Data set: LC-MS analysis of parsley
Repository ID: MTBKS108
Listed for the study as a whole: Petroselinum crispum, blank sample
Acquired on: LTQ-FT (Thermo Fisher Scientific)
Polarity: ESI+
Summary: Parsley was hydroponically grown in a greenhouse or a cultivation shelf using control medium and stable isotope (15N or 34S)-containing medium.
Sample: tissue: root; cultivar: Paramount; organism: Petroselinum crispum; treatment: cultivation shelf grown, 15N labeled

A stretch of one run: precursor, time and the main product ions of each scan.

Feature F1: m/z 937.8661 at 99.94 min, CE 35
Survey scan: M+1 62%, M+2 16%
# m/z (Th) | abundance
345.199 | 2
417.173 | 100
418.267 | 18
429.046 | 5
431.100 | 52
432.116 | 14
433.451 | 5
435.112 | 12
436.179 | 8
449.330 | 6
627.693 | 4
669.360 | 8
670.252 | 4
685.556 | 16
687.156 | 4
846.275 | 3
883.433 | 3
897.263 | 3
919.710 | 3

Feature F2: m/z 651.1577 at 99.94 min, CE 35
# m/z (Th) | abundance
271.171 | 100
369.384 | 4
370.406 | 4
433.144 | 6
475.170 | 4
519.168 | 67
565.143 | 4
576.197 | 3
576.817 | 12
593.651 | 2
594.336 | 4
632.719 | 14
633.818 | 7

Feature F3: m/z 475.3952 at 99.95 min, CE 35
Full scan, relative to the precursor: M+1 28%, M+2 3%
# m/z (Th) | abundance
181.095 | 12
205.079 | 20
207.136 | 13
219.268 | 12
221.033 | 17
251.201 | 15
295.312 | 14
317.301 | 21
321.319 | 20
325.363 | 14
334.659 | 13
335.386 | 49
336.338 | 42
337.290 | 31
349.407 | 56
363.367 | 33
405.370 | 17
429.514 | 16
431.514 | 15
447.406 | 25
456.804 | 19
457.465 | 100

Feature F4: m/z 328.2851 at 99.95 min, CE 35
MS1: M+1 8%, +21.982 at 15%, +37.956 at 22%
# m/z (Th) | abundance
129.039 | 2
130.840 | 4
140.995 | 2
155.013 | 3
183.014 | 2
227.081 | 3
228.140 | 4
249.212 | 9
250.263 | 5
282.315 | 100
284.009 | 2
286.331 | 5
309.226 | 25
310.225 | 78

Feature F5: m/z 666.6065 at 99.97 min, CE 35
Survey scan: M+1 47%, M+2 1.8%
# m/z (Th) | abundance
259.304 | 4
263.785 | 7
309.323 | 5
375.238 | 5
389.334 | 5
405.349 | 14
415.201 | 6
417.136 | 7
511.696 | 6
517.134 | 8
521.445 | 6
533.194 | 5
555.297 | 4
576.921 | 4
617.597 | 11
621.452 | 5
630.946 | 5
635.375 | 23
643.875 | 9
648.225 | 11
649.464 | 100
651.058 | 4

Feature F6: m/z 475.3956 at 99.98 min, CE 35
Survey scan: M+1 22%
# m/z (Th) | abundance
181.092 | 33
193.053 | 32
221.270 | 37
223.163 | 59
233.268 | 30
237.062 | 31
247.112 | 33
251.274 | 30
279.227 | 31
291.300 | 31
317.331 | 36
335.399 | 99
336.333 | 91
337.296 | 83
345.397 | 32
349.407 | 100
359.326 | 34
363.424 | 84
391.390 | 52
433.200 | 32
447.488 | 60
456.923 | 44

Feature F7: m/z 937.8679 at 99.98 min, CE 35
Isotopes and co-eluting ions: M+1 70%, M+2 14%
# m/z (Th) | abundance
415.216 | 8
416.669 | 6
417.295 | 100
418.352 | 23
431.095 | 60
432.200 | 15
433.152 | 13
434.748 | 8
435.350 | 24
449.221 | 24
458.422 | 5
534.307 | 3
592.252 | 3
670.117 | 3
685.638 | 17
686.493 | 3
687.510 | 3
745.473 | 3
766.540 | 3
879.317 | 4
902.435 | 3
920.675 | 3

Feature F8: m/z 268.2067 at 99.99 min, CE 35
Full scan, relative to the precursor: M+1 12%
# m/z (Th) | abundance
106.981 | 3
130.068 | 6
144.023 | 3
156.073 | 4
167.006 | 3
168.008 | 7
169.106 | 5
170.057 | 6
181.998 | 100
183.092 | 20
184.027 | 16
196.020 | 48
197.024 | 35
198.149 | 13
210.107 | 12
211.171 | 8
212.095 | 3
214.215 | 9
238.220 | 6
240.232 | 7
252.159 | 4
266.237 | 6

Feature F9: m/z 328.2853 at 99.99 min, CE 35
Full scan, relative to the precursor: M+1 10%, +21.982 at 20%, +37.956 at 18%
# m/z (Th) | abundance
128.929 | 3
130.932 | 2
155.058 | 2
169.191 | 3
228.172 | 5
249.247 | 6
250.266 | 7
282.330 | 100
286.327 | 5
292.294 | 3
309.230 | 24
310.196 | 70

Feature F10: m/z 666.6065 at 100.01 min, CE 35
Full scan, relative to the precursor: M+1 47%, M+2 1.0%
# m/z (Th) | abundance
363.284 | 47
388.161 | 19
391.101 | 16
403.924 | 15
406.197 | 34
406.829 | 22
458.050 | 18
481.730 | 15
494.423 | 14
560.740 | 24
564.521 | 23
581.761 | 26
585.458 | 19
592.208 | 15
594.221 | 77
610.538 | 19
625.566 | 14
630.394 | 25
635.683 | 18
648.641 | 100
650.321 | 16
656.958 | 31

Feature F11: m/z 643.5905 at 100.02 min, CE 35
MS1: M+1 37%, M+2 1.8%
# m/z (Th) | abundance
315.109 | 11
355.055 | 8
372.191 | 7
391.320 | 8
463.431 | 12
467.547 | 7
471.431 | 8
473.268 | 7
492.540 | 12
531.489 | 7
545.808 | 8
582.077 | 9
584.400 | 9
595.936 | 10
596.557 | 17
597.627 | 33
611.480 | 9
613.563 | 7
622.212 | 8
624.562 | 13
625.664 | 100
626.756 | 16

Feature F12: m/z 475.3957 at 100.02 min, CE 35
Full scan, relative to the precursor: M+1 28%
# m/z (Th) | abundance
181.075 | 21
207.131 | 13
223.212 | 22
237.169 | 15
265.287 | 18
279.325 | 19
317.274 | 26
321.326 | 25
331.285 | 14
335.279 | 56
336.373 | 42
337.333 | 38
345.348 | 13
348.783 | 18
349.419 | 35
363.425 | 31
377.442 | 48
391.358 | 20
405.450 | 22
431.501 | 18
447.519 | 18
457.447 | 100

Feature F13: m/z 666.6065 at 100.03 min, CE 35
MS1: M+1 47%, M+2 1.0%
# m/z (Th) | abundance
373.327 | 8
389.387 | 13
405.326 | 8
406.828 | 6
416.204 | 9
505.038 | 7
521.582 | 9
535.211 | 7
536.362 | 7
539.260 | 9
567.472 | 6
579.668 | 6
592.507 | 6
607.529 | 10
614.088 | 7
625.159 | 7
631.662 | 5
635.442 | 7
648.527 | 11
649.536 | 100
650.552 | 7
658.187 | 7

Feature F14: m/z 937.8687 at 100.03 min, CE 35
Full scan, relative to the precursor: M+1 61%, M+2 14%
# m/z (Th) | abundance
322.294 | 3
373.306 | 3
417.250 | 100
418.284 | 20
431.163 | 52
432.201 | 5
433.197 | 5
434.047 | 2
435.161 | 21
436.450 | 3
449.226 | 12
472.147 | 3
669.152 | 14
676.562 | 3
685.740 | 8
686.392 | 3
686.999 | 4
911.837 | 2

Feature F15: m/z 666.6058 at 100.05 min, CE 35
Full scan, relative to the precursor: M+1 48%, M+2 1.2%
# m/z (Th) | abundance
246.931 | 8
343.250 | 9
378.045 | 11
383.254 | 8
416.429 | 9
420.465 | 10
452.452 | 10
461.323 | 7
480.284 | 8
488.325 | 10
508.726 | 15
558.297 | 8
561.017 | 12
564.439 | 9
581.886 | 9
608.128 | 8
612.413 | 13
630.948 | 21
643.411 | 16
647.648 | 26
648.493 | 100
662.971 | 12

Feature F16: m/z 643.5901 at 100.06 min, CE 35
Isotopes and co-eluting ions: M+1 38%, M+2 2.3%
# m/z (Th) | abundance
209.888 | 14
287.966 | 10
355.192 | 15
356.167 | 23
371.152 | 27
374.769 | 9
385.342 | 10
389.140 | 9
397.407 | 11
413.239 | 16
447.234 | 20
454.703 | 15
539.630 | 16
573.419 | 9
583.812 | 22
585.578 | 10
595.438 | 10
596.562 | 25
597.467 | 18
614.723 | 17
625.424 | 100
626.454 | 26

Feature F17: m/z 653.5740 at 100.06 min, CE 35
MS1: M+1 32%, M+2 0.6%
# m/z (Th) | abundance
190.772 | 8
201.114 | 21
215.088 | 13
219.126 | 7
271.145 | 25
272.221 | 9
273.307 | 13
331.346 | 7
333.366 | 17
355.380 | 13
369.158 | 15
371.272 | 11
373.264 | 8
383.369 | 100
389.319 | 18
401.333 | 41
407.071 | 10
439.416 | 11
521.154 | 30
567.582 | 8
634.914 | 26
635.642 | 65

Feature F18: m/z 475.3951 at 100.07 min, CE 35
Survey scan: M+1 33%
# m/z (Th) | abundance
207.189 | 14
223.178 | 17
233.094 | 18
237.212 | 17
247.224 | 19
251.242 | 18
293.367 | 16
307.285 | 20
317.349 | 17
321.276 | 14
335.270 | 37
336.320 | 42
337.360 | 42
349.338 | 39
350.378 | 23
363.434 | 27
377.326 | 30
378.354 | 23
405.439 | 20
431.455 | 16
457.497 | 100
458.480 | 51

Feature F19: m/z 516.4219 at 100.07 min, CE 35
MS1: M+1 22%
# m/z (Th) | abundance
207.146 | 16
270.332 | 42
278.244 | 13
292.292 | 14
331.247 | 11
360.420 | 22
376.430 | 35
377.396 | 21
378.424 | 22
390.441 | 22
403.396 | 12
416.511 | 11
417.497 | 11
459.325 | 11
460.514 | 83
473.556 | 13
475.508 | 32
486.518 | 13
488.164 | 13
488.832 | 11
498.508 | 100
499.577 | 22

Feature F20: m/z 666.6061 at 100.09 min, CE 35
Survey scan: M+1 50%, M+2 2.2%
# m/z (Th) | abundance
266.036 | 18
317.231 | 13
326.294 | 26
333.752 | 28
360.369 | 14
365.309 | 14
404.442 | 12
414.329 | 17
415.307 | 14
455.168 | 15
489.671 | 15
502.133 | 14
526.544 | 19
539.444 | 12
590.991 | 13
603.776 | 14
625.145 | 16
631.338 | 19
632.927 | 13
638.631 | 15
647.820 | 67
648.587 | 100

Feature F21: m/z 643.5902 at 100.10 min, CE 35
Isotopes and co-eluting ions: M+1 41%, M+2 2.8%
# m/z (Th) | abundance
190.940 | 9
207.154 | 9
208.077 | 12
284.112 | 12
296.252 | 11
339.214 | 12
365.104 | 15
375.268 | 9
382.307 | 7
417.508 | 7
491.358 | 8
508.460 | 7
544.653 | 10
545.699 | 10
571.676 | 6
593.712 | 10
596.972 | 8
597.647 | 32
619.902 | 8
624.813 | 21
625.445 | 100
626.427 | 25

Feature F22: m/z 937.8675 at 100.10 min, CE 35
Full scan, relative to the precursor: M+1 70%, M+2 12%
# m/z (Th) | abundance
342.923 | 3
415.286 | 5
417.173 | 100
431.080 | 44
434.468 | 3
435.370 | 14
448.936 | 13
545.517 | 2
547.708 | 4
599.553 | 4
625.757 | 2
669.390 | 5
685.700 | 26
686.422 | 3
754.953 | 3
833.598 | 4
878.893 | 3
892.828 | 4
909.443 | 3
910.187 | 3
919.480 | 7
921.426 | 3

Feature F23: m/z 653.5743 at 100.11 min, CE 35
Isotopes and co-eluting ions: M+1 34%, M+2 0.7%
# m/z (Th) | abundance
186.993 | 8
201.028 | 15
215.052 | 9
218.976 | 9
233.004 | 9
271.212 | 24
272.183 | 17
273.148 | 14
333.300 | 13
355.408 | 14
371.269 | 9
383.292 | 100
389.223 | 22
401.298 | 33
407.074 | 13
439.406 | 7
519.117 | 8
521.188 | 31
599.659 | 9
621.530 | 13
634.618 | 17
635.490 | 85

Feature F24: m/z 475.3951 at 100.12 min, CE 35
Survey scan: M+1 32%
# m/z (Th) | abundance
181.112 | 17
195.137 | 16
233.141 | 16
307.347 | 15
317.344 | 20
318.342 | 15
319.355 | 15
331.408 | 18
335.305 | 39
336.302 | 44
337.329 | 33
349.383 | 37
377.390 | 28
378.442 | 18
391.383 | 25
405.466 | 18
406.455 | 18
417.376 | 18
419.470 | 15
447.487 | 15
457.387 | 100
458.434 | 65

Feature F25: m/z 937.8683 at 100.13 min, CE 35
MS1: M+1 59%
# m/z (Th) | abundance
305.215 | 3
415.044 | 3
417.270 | 100
429.354 | 5
431.141 | 40
435.123 | 11
439.032 | 2
449.382 | 18
458.296 | 5
517.954 | 3
550.947 | 9
683.542 | 6
684.491 | 3
685.559 | 12
792.898 | 4
811.298 | 3
863.731 | 3
881.650 | 5
899.641 | 3
919.238 | 5
920.136 | 9
921.824 | 3

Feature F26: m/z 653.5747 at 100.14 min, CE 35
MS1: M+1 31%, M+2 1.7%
# m/z (Th) | abundance
191.009 | 9
201.075 | 17
233.089 | 13
271.082 | 41
272.175 | 23
273.089 | 19
313.270 | 10
333.192 | 13
355.300 | 25
369.336 | 15
371.383 | 10
383.398 | 88
387.255 | 9
389.278 | 10
401.260 | 22
406.867 | 9
439.503 | 9
521.007 | 35
603.590 | 9
621.482 | 20
634.894 | 40
635.592 | 100

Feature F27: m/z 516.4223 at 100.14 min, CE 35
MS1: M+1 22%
# m/z (Th) | abundance
207.226 | 8
219.148 | 7
278.217 | 12
285.221 | 9
292.327 | 8
294.318 | 7
348.429 | 8
360.419 | 7
375.330 | 7
376.336 | 22
377.285 | 18
378.440 | 17
392.437 | 8
446.671 | 12
457.929 | 10
458.666 | 13
459.357 | 9
460.449 | 100
473.556 | 8
488.468 | 8
498.518 | 70
499.586 | 25

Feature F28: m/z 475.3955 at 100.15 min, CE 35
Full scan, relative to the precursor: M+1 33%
# m/z (Th) | abundance
155.127 | 14
167.100 | 13
181.078 | 17
195.082 | 13
265.215 | 18
317.323 | 25
321.370 | 19
331.330 | 13
335.366 | 31
336.331 | 42
347.260 | 16
349.390 | 15
350.176 | 15
363.413 | 16
377.158 | 27
378.307 | 14
391.332 | 21
392.345 | 18
417.393 | 18
418.415 | 16
457.479 | 100
458.494 | 89

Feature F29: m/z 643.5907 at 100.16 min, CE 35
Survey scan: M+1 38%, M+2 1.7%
# m/z (Th) | abundance
249.309 | 12
276.193 | 11
283.145 | 11
324.336 | 15
370.842 | 11
373.042 | 15
394.473 | 13
431.085 | 14
447.704 | 15
459.064 | 11
490.527 | 14
501.254 | 17
524.912 | 11
536.169 | 11
565.994 | 13
570.158 | 13
580.847 | 17
600.101 | 13
608.351 | 16
613.197 | 11
626.317 | 100
627.384 | 24

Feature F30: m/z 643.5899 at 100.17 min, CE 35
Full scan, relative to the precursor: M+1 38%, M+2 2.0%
# m/z (Th) | abundance
280.166 | 14
284.966 | 14
313.011 | 18
357.276 | 18
420.232 | 12
459.324 | 20
469.339 | 12
497.154 | 12
523.319 | 11
528.427 | 13
531.558 | 11
535.581 | 17
552.834 | 13
568.666 | 15
576.743 | 12
582.830 | 14
598.084 | 17
601.682 | 20
608.839 | 31
616.953 | 17
626.380 | 100
627.307 | 27

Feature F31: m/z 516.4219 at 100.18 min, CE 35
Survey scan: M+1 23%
# m/z (Th) | abundance
168.921 | 12
206.911 | 10
208.138 | 10
222.202 | 12
232.200 | 13
270.244 | 36
319.297 | 11
320.336 | 19
346.350 | 9
352.387 | 12
376.463 | 23
377.288 | 27
388.440 | 15
401.392 | 14
419.475 | 15
459.532 | 21
474.904 | 9
475.557 | 29
486.465 | 19
488.731 | 24
497.874 | 19
498.561 | 100

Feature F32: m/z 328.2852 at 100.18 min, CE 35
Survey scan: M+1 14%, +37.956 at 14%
# m/z (Th) | abundance
108.980 | 3
128.900 | 2
131.004 | 2
136.932 | 2
145.026 | 5
154.961 | 3
156.044 | 2
169.089 | 2
227.106 | 2
249.310 | 5
250.198 | 4
268.265 | 3
282.237 | 100
299.300 | 4
309.268 | 27
310.237 | 53

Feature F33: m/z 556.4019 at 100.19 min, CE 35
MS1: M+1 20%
# m/z (Th) | abundance
165.193 | 8
243.129 | 7
343.357 | 8
371.256 | 21
373.267 | 11
385.045 | 8
415.485 | 7
429.274 | 13
447.220 | 14
451.296 | 7
456.936 | 13
471.746 | 6
485.506 | 68
503.346 | 100
507.406 | 6
510.173 | 13
514.338 | 9
521.063 | 21
524.406 | 6
537.455 | 30
538.319 | 38
539.186 | 27

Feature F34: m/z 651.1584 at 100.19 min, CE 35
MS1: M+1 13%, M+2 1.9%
# m/z (Th) | abundance
271.156 | 100
403.204 | 3
433.159 | 5
475.281 | 3
515.469 | 4
519.205 | 67
565.139 | 6
632.860 | 13
633.714 | 5

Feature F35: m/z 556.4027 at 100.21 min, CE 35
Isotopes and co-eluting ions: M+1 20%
# m/z (Th) | abundance
261.122 | 11
289.125 | 13
321.311 | 14
349.348 | 16
363.081 | 15
368.361 | 13
371.298 | 17
373.414 | 16
387.264 | 11
429.444 | 20
447.261 | 32
457.542 | 17
467.338 | 20
485.575 | 61
492.723 | 19
500.856 | 12
502.849 | 29
503.450 | 100
525.323 | 12
537.698 | 38
538.607 | 72
539.418 | 17

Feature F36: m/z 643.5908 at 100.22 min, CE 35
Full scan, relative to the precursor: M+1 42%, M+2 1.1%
# m/z (Th) | abundance
239.292 | 13
302.677 | 13
357.083 | 11
360.296 | 12
370.902 | 13
391.774 | 15
401.120 | 12
417.424 | 12
452.392 | 15
460.338 | 15
528.422 | 12
535.735 | 22
560.799 | 12
586.713 | 32
598.617 | 18
599.558 | 12
609.224 | 14
612.219 | 26
617.696 | 13
621.419 | 29
626.624 | 100
627.352 | 13

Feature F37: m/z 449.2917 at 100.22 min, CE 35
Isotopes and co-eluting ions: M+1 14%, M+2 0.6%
# m/z (Th) | abundance
156.913 | 15
177.086 | 97
245.070 | 11
258.988 | 14
271.082 | 11
283.930 | 16
295.137 | 16
311.297 | 56
320.346 | 16
335.282 | 100
337.168 | 47
351.192 | 63
400.339 | 14
403.811 | 23
407.361 | 15
419.369 | 27
420.418 | 24
421.279 | 36
422.325 | 20
430.457 | 11
431.233 | 96
434.095 | 51

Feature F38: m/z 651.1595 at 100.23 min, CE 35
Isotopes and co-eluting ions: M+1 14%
# m/z (Th) | abundance
271.139 | 100
433.138 | 6
475.214 | 4
515.475 | 5
519.224 | 65
565.106 | 4
632.770 | 12
633.628 | 7

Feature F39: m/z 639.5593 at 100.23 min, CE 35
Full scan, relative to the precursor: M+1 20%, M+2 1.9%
# m/z (Th) | abundance
301.172 | 2
341.263 | 4
363.303 | 3
365.427 | 2
369.234 | 9
371.304 | 13
373.326 | 3
387.234 | 5
389.265 | 82
406.940 | 33
443.287 | 2
465.551 | 2
467.302 | 2
499.398 | 3
509.562 | 2
511.428 | 4
519.486 | 3
581.591 | 4
603.349 | 10
611.651 | 26
621.399 | 100
622.504 | 4

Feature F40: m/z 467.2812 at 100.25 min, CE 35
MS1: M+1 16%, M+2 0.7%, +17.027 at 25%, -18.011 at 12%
# m/z (Th) | abundance
323.031 | 2
329.340 | 3
337.285 | 3
353.190 | 100
367.419 | 3
389.407 | 2
393.365 | 4
407.277 | 2
417.312 | 3
418.269 | 7
421.302 | 14
436.364 | 4
439.463 | 8
449.258 | 16

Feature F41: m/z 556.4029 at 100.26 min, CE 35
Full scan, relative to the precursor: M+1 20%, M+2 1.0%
# m/z (Th) | abundance
219.107 | 9
232.160 | 12
247.221 | 14
281.234 | 11
305.369 | 9
331.348 | 13
345.346 | 18
371.276 | 21
387.910 | 12
429.383 | 14
434.535 | 14
457.472 | 13
467.457 | 22
484.321 | 10
485.389 | 78
502.839 | 30
503.487 | 100
520.415 | 20
521.335 | 30
537.895 | 57
538.701 | 20
539.440 | 20

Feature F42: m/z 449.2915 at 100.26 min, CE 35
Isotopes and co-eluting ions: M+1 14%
# m/z (Th) | abundance
177.073 | 19
271.234 | 8
290.356 | 9
295.356 | 9
306.205 | 9
309.134 | 11
311.219 | 47
317.220 | 9
323.035 | 9
324.264 | 9
333.302 | 12
335.290 | 100
337.262 | 25
351.338 | 22
393.155 | 11
403.395 | 11
405.252 | 9
419.435 | 9
421.405 | 11
430.487 | 10
431.478 | 39
434.424 | 12

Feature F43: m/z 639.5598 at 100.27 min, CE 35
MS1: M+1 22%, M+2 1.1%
# m/z (Th) | abundance
189.067 | 3
190.999 | 3
215.163 | 3
249.297 | 3
369.316 | 10
371.319 | 28
387.124 | 8
389.280 | 74
391.240 | 3
407.049 | 34
429.828 | 3
485.373 | 4
499.491 | 2
525.697 | 2
563.225 | 10
579.229 | 5
581.529 | 3
598.391 | 3
607.236 | 3
611.703 | 28
621.464 | 100
622.377 | 5

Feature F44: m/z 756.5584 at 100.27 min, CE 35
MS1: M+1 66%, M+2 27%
# m/z (Th) | abundance
227.052 | 11
460.168 | 11
466.530 | 13
476.890 | 11
543.151 | 12
565.284 | 15
567.461 | 10
585.194 | 16
594.909 | 20
642.508 | 40
651.420 | 11
659.600 | 20
668.160 | 36
683.299 | 26
686.146 | 20
713.711 | 22
721.149 | 13
723.434 | 11
724.774 | 12
729.661 | 11
739.055 | 100
739.734 | 76

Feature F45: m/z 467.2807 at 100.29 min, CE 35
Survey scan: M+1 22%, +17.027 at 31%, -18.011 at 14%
# m/z (Th) | abundance
350.825 | 2
353.163 | 100
367.393 | 3
400.264 | 3
417.300 | 2
418.460 | 5
421.272 | 10
431.292 | 3
436.247 | 2
439.453 | 7
449.493 | 11

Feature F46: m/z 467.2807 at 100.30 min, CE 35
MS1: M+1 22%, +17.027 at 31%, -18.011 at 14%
# m/z (Th) | abundance
313.263 | 3
320.207 | 3
350.785 | 3
353.173 | 100
354.165 | 92
366.425 | 3
390.439 | 3
393.362 | 5
401.433 | 3
407.206 | 3
417.335 | 4
418.425 | 11
419.447 | 11
421.355 | 8
422.320 | 16
437.480 | 4
438.657 | 5
439.450 | 6
440.455 | 7
449.408 | 14
450.435 | 22
451.436 | 4

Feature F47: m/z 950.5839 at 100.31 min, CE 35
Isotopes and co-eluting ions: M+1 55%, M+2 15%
# m/z (Th) | abundance
309.300 | 29
433.420 | 33
464.464 | 27
525.635 | 45
527.523 | 32
588.827 | 73
640.462 | 32
681.295 | 29
696.626 | 27
699.201 | 32
715.951 | 32
730.263 | 24
774.870 | 60
794.407 | 35
819.956 | 100
834.587 | 32
850.453 | 53
904.247 | 90
931.613 | 66
932.631 | 29
933.903 | 66
935.431 | 29

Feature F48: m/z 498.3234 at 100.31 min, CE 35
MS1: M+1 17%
# m/z (Th) | abundance
284.877 | 29
297.127 | 6
320.086 | 9
339.337 | 15
373.158 | 11
404.136 | 6
416.990 | 10
424.380 | 19
427.674 | 10
429.897 | 10
439.100 | 8
440.511 | 13
449.322 | 6
453.084 | 8
454.755 | 8
466.878 | 100
467.683 | 23
479.553 | 19
480.469 | 77
481.298 | 7
483.484 | 10

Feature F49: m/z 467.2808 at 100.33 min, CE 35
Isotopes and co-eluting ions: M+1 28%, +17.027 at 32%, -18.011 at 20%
# m/z (Th) | abundance
337.158 | 2
351.157 | 3
353.178 | 100
393.297 | 2
400.461 | 3
417.456 | 4
418.340 | 6
421.321 | 11
436.389 | 2
439.410 | 5
449.425 | 12

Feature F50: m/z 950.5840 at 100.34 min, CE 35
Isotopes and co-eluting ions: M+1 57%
# m/z (Th) | abundance
340.419 | 23
377.239 | 13
439.422 | 21
459.126 | 27
491.403 | 21
573.795 | 17
630.378 | 29
670.815 | 29
686.571 | 12
740.852 | 19
768.641 | 21
782.223 | 44
783.467 | 32
801.335 | 26
816.517 | 23
856.094 | 19
931.595 | 21
932.404 | 100
933.901 | 69
934.525 | 33
946.465 | 13

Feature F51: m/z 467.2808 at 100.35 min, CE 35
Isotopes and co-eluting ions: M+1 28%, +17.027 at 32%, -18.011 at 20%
# m/z (Th) | abundance
320.335 | 2
337.376 | 2
338.211 | 2
351.310 | 4
353.220 | 100
354.278 | 69
368.309 | 2
387.297 | 3
393.382 | 3
401.333 | 2
404.375 | 2
417.416 | 4
418.457 | 9
419.461 | 9
421.379 | 12
422.290 | 12
437.341 | 5
439.366 | 7
440.398 | 6
449.352 | 12
450.355 | 13
451.369 | 2

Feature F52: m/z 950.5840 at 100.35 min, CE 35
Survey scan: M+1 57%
# m/z (Th) | abundance
406.080 | 8
431.020 | 25
446.818 | 19
453.061 | 9
503.226 | 13
529.415 | 17
573.448 | 13
591.576 | 9
670.448 | 12
698.317 | 12
706.637 | 10
757.228 | 10
769.615 | 12
803.856 | 10
811.897 | 15
877.948 | 13
887.866 | 12
891.726 | 10
928.179 | 11
933.355 | 100
935.605 | 84
936.211 | 53

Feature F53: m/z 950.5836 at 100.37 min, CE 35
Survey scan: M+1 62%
# m/z (Th) | abundance
405.362 | 68
487.384 | 60
501.397 | 42
527.302 | 83
576.000 | 37
637.764 | 37
638.553 | 52
679.690 | 60
683.135 | 72
758.816 | 41
763.445 | 48
792.687 | 68
813.699 | 41
822.184 | 52
841.281 | 37
882.829 | 59
889.788 | 44
890.786 | 73
906.543 | 73
919.482 | 72
932.685 | 100
933.306 | 89

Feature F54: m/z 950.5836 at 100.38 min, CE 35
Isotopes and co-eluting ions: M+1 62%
# m/z (Th) | abundance
431.291 | 24
433.497 | 14
561.763 | 12
596.475 | 32
621.385 | 11
698.052 | 8
699.154 | 12
701.587 | 24
719.675 | 33
767.607 | 15
803.511 | 15
821.516 | 9
825.501 | 23
859.366 | 20
877.547 | 16
884.683 | 9
897.096 | 9
918.685 | 16
923.464 | 12
933.679 | 67
935.259 | 81
936.083 | 100

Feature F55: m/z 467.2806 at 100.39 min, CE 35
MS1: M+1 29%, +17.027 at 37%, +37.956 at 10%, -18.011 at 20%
# m/z (Th) | abundance
294.942 | 3
313.245 | 3
319.249 | 3
324.277 | 3
337.287 | 3
351.259 | 5
353.142 | 100
354.206 | 82
367.259 | 3
417.458 | 5
418.426 | 9
419.241 | 9
420.394 | 3
421.356 | 10
422.409 | 13
431.332 | 3
436.360 | 3
437.332 | 5
439.389 | 6
440.469 | 7
449.402 | 14
450.415 | 15

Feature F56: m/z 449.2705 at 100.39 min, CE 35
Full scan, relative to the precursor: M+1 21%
# m/z (Th) | abundance
231.127 | 10
233.181 | 17
261.153 | 13
271.279 | 11
299.223 | 19
309.335 | 11
311.343 | 31
323.104 | 16
335.228 | 100
337.219 | 28
351.240 | 38
365.186 | 15
390.450 | 9
393.426 | 29
400.392 | 10
403.235 | 18
418.436 | 24
419.314 | 21
421.424 | 24
431.386 | 28
433.677 | 9
434.364 | 22

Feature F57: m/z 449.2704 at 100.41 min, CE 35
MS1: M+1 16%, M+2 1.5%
# m/z (Th) | abundance
217.213 | 19
231.160 | 13
233.122 | 35
261.170 | 20
271.175 | 18
274.264 | 20
299.165 | 59
311.277 | 33
335.187 | 100
337.273 | 37
351.304 | 49
365.411 | 25
374.456 | 13
393.383 | 27
400.328 | 22
403.333 | 26
417.445 | 16
418.315 | 42
419.407 | 35
421.485 | 44
431.380 | 41
434.364 | 33

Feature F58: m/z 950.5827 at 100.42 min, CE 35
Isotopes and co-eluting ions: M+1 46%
# m/z (Th) | abundance
396.827 | 13
484.896 | 12
517.217 | 13
520.878 | 16
533.369 | 11
543.761 | 18
573.257 | 19
594.231 | 19
695.098 | 16
698.269 | 22
701.118 | 34
701.729 | 12
742.572 | 18
768.523 | 13
777.481 | 17
781.534 | 11
795.790 | 15
805.747 | 14
904.721 | 17
908.099 | 30
932.274 | 12
935.944 | 100

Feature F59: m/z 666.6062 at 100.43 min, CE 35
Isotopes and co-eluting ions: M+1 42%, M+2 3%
# m/z (Th) | abundance
277.029 | 5
287.022 | 7
311.330 | 7
332.159 | 8
365.185 | 9
389.353 | 18
403.228 | 7
411.193 | 14
415.412 | 7
417.178 | 9
425.408 | 44
471.447 | 6
587.596 | 5
599.357 | 8
606.536 | 8
607.525 | 11
621.628 | 11
626.038 | 13
631.520 | 5
635.526 | 8
648.503 | 9
649.549 | 100

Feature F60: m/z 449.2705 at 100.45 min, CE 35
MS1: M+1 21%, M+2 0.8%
# m/z (Th) | abundance
175.034 | 23
217.092 | 21
233.115 | 65
261.084 | 52
271.229 | 28
274.285 | 23
287.193 | 22
299.240 | 100
311.252 | 31
335.277 | 53
337.103 | 60
351.330 | 41
365.252 | 38
393.371 | 89
400.329 | 39
403.339 | 27
417.429 | 24
418.320 | 58
419.424 | 63
421.328 | 51
431.340 | 73
434.323 | 39
